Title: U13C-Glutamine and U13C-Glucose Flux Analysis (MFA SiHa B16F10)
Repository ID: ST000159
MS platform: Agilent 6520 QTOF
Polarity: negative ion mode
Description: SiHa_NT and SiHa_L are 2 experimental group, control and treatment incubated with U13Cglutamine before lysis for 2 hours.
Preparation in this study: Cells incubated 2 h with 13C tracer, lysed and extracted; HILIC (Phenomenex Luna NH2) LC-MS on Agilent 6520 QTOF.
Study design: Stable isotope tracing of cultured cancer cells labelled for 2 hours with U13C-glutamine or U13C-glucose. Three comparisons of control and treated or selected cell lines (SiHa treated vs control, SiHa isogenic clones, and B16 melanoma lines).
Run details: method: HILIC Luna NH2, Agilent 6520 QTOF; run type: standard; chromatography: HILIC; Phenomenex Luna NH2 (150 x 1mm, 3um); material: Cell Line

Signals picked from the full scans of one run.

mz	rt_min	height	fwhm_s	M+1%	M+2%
198.953	26.16	9.9e2	29	-	-
576.822	26.18	9.3e2	14	-	-
641.782	26.18	8.7e2	56	-	-
778.776	26.18	7.6e2	7	61	-
306.076	26.19	1.2e3	120	-	-
478.839	26.21	1.6e3	341	-	-
273.883	26.21	1.3e3	52	-	-
498.850	26.21	7.4e2	16	-	-
820.735	26.21	7.3e2	80	-	-
561.808	26.23	1.2e3	8	-	-
372.963	26.23	1.0e3	41	-	-
428.839	26.23	8.3e2	49	-	-
134.972	26.24	1.2e3	106	-	-
417.872	26.24	1.0e3	98	-	-
168.964	26.24	8.7e2	12	-	-
717.763	26.24	7.9e2	13	-	-
356.994	26.26	1.4e3	32	-	-
544.846	26.26	1.1e3	37	-	-
593.779	26.26	9.9e2	53	-	-
674.783	26.26	9.7e2	11	-	-
562.829	26.26	8.6e2	16	-	-
276.969	26.28	7.3e2	6	-	-
659.789	26.29	9.6e2	57	-	-
863.740	26.31	7.9e2	69	-	-
400.862	26.33	1.3e3	51	-	-
561.815	26.33	9.2e2	7	-	-
294.983	26.33	7.5e2	24	-	-
538.943	26.33	7.4e2	16	-	-
254.955	26.34	1.2e3	46	-	-
210.920	26.34	8.2e2	7	-	-
318.151	26.34	7.3e2	23	-	-
208.933	26.36	1.1e3	15	-	-
317.891	26.38	1.4e3	43	-	-
516.814	26.39	1.5e3	7	-	-
233.043	26.39	1.3e3	12	-	-
196.993	26.39	1.1e3	11	-	-
624.820	26.39	9.5e2	42	-	-
717.763	26.39	8.2e2	6	-	-
350.911	26.41	9.2e2	8	-	-
438.887	26.41	8.7e2	13	-	-
717.754	26.41	7.7e2	15	-	-
96.972	26.43	1.1e3	14	-	-
640.781	26.44	1.7e3	40	-	-
551.813	26.44	1.5e3	16	-	-
319.887	26.44	1.4e3	31	-	-
314.887	26.44	1.2e3	8	-	-
614.783	26.44	1.1e3	28	47	-
192.908	26.44	8.9e2	20	-	-
444.950	26.44	8.5e2	10	-	-
698.762	26.46	1.1e3	25	-	-
916.720	26.46	8.5e2	20	-	-
562.830	26.46	8.2e2	9	-	-
332.890	26.48	9.7e2	16	-	-
632.791	26.48	7.5e2	26	-	-
276.927	26.49	1.1e3	27	-	-
786.759	26.49	1.0e3	24	-	-
863.738	26.49	9.0e2	27	-	-
460.830	26.49	7.3e2	38	-	-
597.820	26.51	1.5e3	34	-	-
358.880	26.51	1.5e3	59	-	-
865.735	26.51	9.1e2	40	-	-
778.775	26.51	9.0e2	30	-	-
516.797	26.53	1.4e3	15	-	-
598.819	26.53	9.8e2	34	-	-
733.766	26.53	9.0e2	33	-	-
120.038	26.53	8.2e2	9	-	-
805.765	26.53	7.8e2	60	-	-
516.852	26.54	1.1e3	9	-	-
362.901	26.54	9.3e2	27	-	-
447.275	26.54	7.3e2	11	-	-
314.878	26.56	1.4e3	6	-	-
582.811	26.56	9.0e2	29	-	-
198.955	26.56	9.0e2	23	-	-
350.109	26.56	7.6e2	15	-	-
275.110	26.58	1.6e3	12	-	-
561.809	26.58	1.1e3	25	-	-
674.792	26.58	1.1e3	51	55	-
630.795	26.59	1.6e3	285	-	-
521.841	26.59	1.2e3	9	-	-
195.030	26.59	1.1e3	8	-	-
562.826	26.59	7.8e2	15	-	-
340.895	26.61	1.1e3	37	-	-
942.717	26.61	9.1e2	79	-	-
270.886	26.61	7.8e2	24	-	-
681.796	26.63	1.5e3	10	-	-
373.869	26.63	8.5e2	30	-	-
438.965	26.63	8.1e2	42	-	-
475.301	26.63	7.5e2	12	-	-
561.816	26.64	1.2e3	9	-	-
576.822	26.64	7.7e2	18	-	-
803.766	26.64	7.4e2	10	-	-
356.993	26.66	1.8e3	33	-	-
177.039	26.66	1.2e3	29	-	-
379.912	26.68	1.3e3	13	-	-
492.801	26.68	1.3e3	67	40	-
551.814	26.68	1.3e3	15	-	-
285.099	26.68	1.2e3	11	-	-
314.885	26.68	1.2e3	10	-	-
551.822	26.69	1.4e3	8	-	-
208.936	26.69	1.4e3	19	-	-
521.850	26.69	1.1e3	9	-	-
196.996	26.69	9.2e2	14	-	-
318.150	26.71	1.4e3	17	-	-
175.956	26.71	8.4e2	12	-	-
235.113	26.71	7.7e2	11	-	-
555.820	26.71	7.5e2	10	-	-
199.001	26.73	1.6e3	37	-	-
273.884	26.73	9.8e2	12	-	-
277.121	26.73	7.6e2	17	-	-
264.009	26.74	1.4e3	64	-	-
350.862	26.74	1.3e3	9	-	-
708.778	26.74	9.6e2	7	-	-
459.308	26.76	1.2e3	5	-	-
491.302	26.76	7.7e2	6	-	-
641.778	26.76	7.3e2	15	-	-
502.310	26.76	7.3e2	6	-	-
150.937	26.78	1.0e3	23	-	-
276.931	26.78	1.0e3	8	-	-
334.144	26.78	9.9e2	28	-	-
514.950	26.78	9.8e2	13	-	-
304.169	26.78	9.5e2	27	-	-
516.812	26.79	1.2e3	7	-	-
210.928	26.79	1.0e3	34	-	-
649.358	26.79	7.3e2	8	-	-
314.879	26.81	1.1e3	15	-	-
276.927	26.81	9.8e2	12	-	-
514.944	26.81	9.3e2	13	-	-
505.292	26.81	8.2e2	8	-	-
550.769	26.83	1.6e3	101	-	-
176.926	26.83	1.3e3	7	-	-
434.969	26.83	1.3e3	13	-	-
168.965	26.83	1.1e3	30	-	-
503.294	26.83	9.7e2	8	-	-
390.965	26.83	9.1e2	51	-	-
491.802	26.84	1.2e3	47	-	-
192.910	26.84	9.4e2	24	-	-
477.283	26.84	8.8e2	7	-	-
639.358	26.84	8.0e2	12	-	-
431.238	26.84	7.8e2	10	-	-
537.317	26.84	7.3e2	10	-	-
499.848	26.86	1.3e3	5	-	-
596.795	26.88	1.1e3	7	-	-
463.274	26.88	9.9e2	9	-	-
193.058	26.88	9.6e2	28	-	-
633.359	26.88	9.5e2	6	-	-
661.355	26.88	8.1e2	5	-	-
458.278	26.88	7.5e2	20	-	-
519.320	26.89	1.4e3	17	-	-
288.913	26.89	1.0e3	31	-	-
430.249	26.89	8.9e2	33	-	-
495.285	26.89	7.7e2	9	-	-
658.351	26.89	7.6e2	6	-	-
273.888	26.89	7.5e2	13	-	-
538.313	26.89	7.4e2	8	-	-
208.936	26.91	1.5e3	12	-	-
402.196	26.91	1.2e3	11	-	-
435.270	26.91	1.1e3	18	-	-
474.281	26.91	1.1e3	18	-	-
592.323	26.91	1.0e3	14	-	-
235.113	26.91	7.9e2	7	-	-
628.322	26.91	7.9e2	16	-	-
420.231	26.91	7.8e2	12	-	-
551.321	26.91	7.4e2	12	-	-
196.992	26.93	1.2e3	18	-	-
743.388	26.93	8.1e2	9	-	-
601.320	26.93	8.0e2	16	-	-
549.297	26.93	7.6e2	11	-	-
638.345	26.93	7.5e2	10	-	-
506.288	26.93	7.3e2	14	-	-
774.411	26.93	7.3e2	6	-	-
473.287	26.94	1.7e3	16	-	-
727.387	26.94	9.6e2	30	-	-
624.350	26.94	8.6e2	11	-	-
233.104	26.94	7.5e2	11	-	-
195.034	26.96	1.4e3	7	-	-
345.013	26.96	1.1e3	26	-	-
642.334	26.96	9.0e2	11	-	-
655.364	26.96	8.9e2	12	-	-
521.305	26.96	8.6e2	5	-	-
520.322	26.96	7.3e2	14	-	-
268.155	26.98	1.7e3	36	-	-
651.362	26.98	1.2e3	32	-	-
626.339	26.98	1.1e3	14	-	-
120.035	26.98	9.9e2	14	-	-
483.295	26.98	9.6e2	7	-	-
564.332	26.98	9.6e2	7	-	-
649.355	26.98	9.0e2	23	-	-
702.376	26.98	8.8e2	13	-	-
684.368	26.98	8.7e2	23	-	-
694.389	26.98	8.7e2	5	-	-
621.348	26.98	8.3e2	12	-	-
663.365	26.98	8.0e2	14	-	-
647.364	26.98	7.6e2	8	-	-
581.362	26.99	1.3e3	18	-	-
635.368	26.99	1.2e3	8	-	-
682.365	26.99	1.1e3	26	-	-
695.379	26.99	1.0e3	12	-	-
689.366	26.99	9.3e2	25	-	-
765.402	26.99	9.3e2	12	-	-
687.370	26.99	9.3e2	12	-	-
